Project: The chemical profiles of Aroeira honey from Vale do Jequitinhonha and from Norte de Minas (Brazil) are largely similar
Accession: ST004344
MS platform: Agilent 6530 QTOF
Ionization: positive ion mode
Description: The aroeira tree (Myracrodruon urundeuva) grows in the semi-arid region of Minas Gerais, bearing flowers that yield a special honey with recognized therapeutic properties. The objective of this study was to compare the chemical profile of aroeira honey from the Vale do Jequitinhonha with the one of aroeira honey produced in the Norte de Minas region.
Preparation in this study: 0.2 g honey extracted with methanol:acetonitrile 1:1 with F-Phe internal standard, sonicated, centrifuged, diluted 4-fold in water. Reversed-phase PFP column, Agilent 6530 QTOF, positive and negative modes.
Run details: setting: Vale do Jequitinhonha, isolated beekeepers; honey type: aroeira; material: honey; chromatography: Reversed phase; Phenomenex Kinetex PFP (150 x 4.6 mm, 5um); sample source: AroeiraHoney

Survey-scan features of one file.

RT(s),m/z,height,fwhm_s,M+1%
71,121.051,5.0e4,6,7
80,149.024,1.0e5,5,9
80,301.141,2.3e4,5,20
80,106.066,7.2e3,2,-
87,106.066,6.0e3,3,11
92,381.145,5.5e3,54,-
98,106.065,7.7e3,3,14
116,106.065,9.0e3,3,15
117,150.027,9.8e3,5,-
117,116.976,6.4e3,63,-
117,301.142,3.4e4,5,-
125,166.959,5.3e3,7,-
125,110.009,3.9e4,4,-
125,182.963,3.7e4,3,-
125,183.964,1.1e4,3,-
125,172.934,1.1e4,4,-
125,198.940,1.0e4,3,23
125,111.010,6.7e3,4,-
125,112.007,5.7e3,4,-
126,301.141,4.4e4,4,18
126,182.902,2.1e4,4,-
126,184.961,1.1e4,3,-
126,102.944,9.0e3,5,14
126,413.266,7.8e3,13,28
126,106.066,7.1e3,3,-
126,174.932,7.1e3,3,-
126,922.010,7.0e4,5,18
126,169.894,1.3e4,3,-
127,120.954,9.5e3,6,-
128,136.931,8.2e3,60,-
128,118.920,6.5e3,46,-
133,959.966,1.5e4,6,21
133,429.241,1.3e4,6,-
134,112.896,1.7e4,5,-
135,122.925,2.2e4,3,-
135,290.848,9.8e3,3,-
135,274.874,7.8e3,3,-
135,206.886,7.3e3,3,-
135,114.893,8.0e3,4,-
137,317.115,7.8e3,5,-
137,380.096,4.6e4,3,14
137,162.076,8.9e3,4,10
138,364.122,2.2e4,2,11
138,342.140,1.3e5,3,14
138,324.129,4.4e4,3,16
138,306.119,2.5e4,3,12
138,301.141,1.3e4,6,-
138,110.072,9.3e3,5,12
138,176.092,6.9e3,3,-
139,206.103,3.7e4,3,10
139,318.130,2.1e4,5,-
139,326.145,1.1e4,4,15
139,300.119,1.1e4,5,-
139,188.092,6.2e3,4,-
139,922.010,7.1e3,8,26
139,504.193,6.4e3,4,29
139,238.120,6.1e3,8,16
140,149.024,2.6e4,8,10
140,121.051,5.7e3,5,-
140,136.931,5.5e3,6,-
140,116.977,5.3e3,7,-
141,280.140,4.5e4,5,13
142,106.087,5.3e3,3,10
143,266.160,1.8e5,3,12
143,150.113,7.8e4,3,6
143,132.102,4.7e4,3,7
143,296.134,1.1e4,5,16
143,265.140,8.7e3,4,-
143,219.018,6.5e3,4,-
143,247.129,6.2e3,4,-
143,308.135,1.3e4,4,-
143,262.129,9.2e3,3,-
143,270.967,8.9e3,3,13
143,435.058,8.5e3,3,14
143,244.119,7.3e3,3,-
144,234.098,4.4e4,3,9
144,200.045,3.9e4,5,14
144,158.997,2.5e4,5,6
144,174.969,1.9e4,3,8
144,143.019,1.7e4,3,16
144,385.092,1.1e4,3,-
144,145.009,6.6e3,4,-
144,494.198,6.5e3,3,25
144,247.039,6.2e3,3,-
144,252.109,6.2e3,4,-
144,157.008,5.8e3,3,-
144,114.948,5.5e3,3,-
144,186.969,5.5e3,3,-
144,332.145,5.4e3,3,22
144,325.072,5.2e3,2,-
144,130.050,7.2e4,3,5
144,293.084,8.3e3,2,-
144,219.048,7.2e3,4,-
144,201.007,6.2e3,7,-
144,250.129,5.7e3,5,-
145,203.053,2.4e5,5,7
145,281.071,3.1e4,7,29
145,250.093,2.0e4,3,13
145,354.109,1.5e4,2,35
145,232.082,6.1e3,3,-
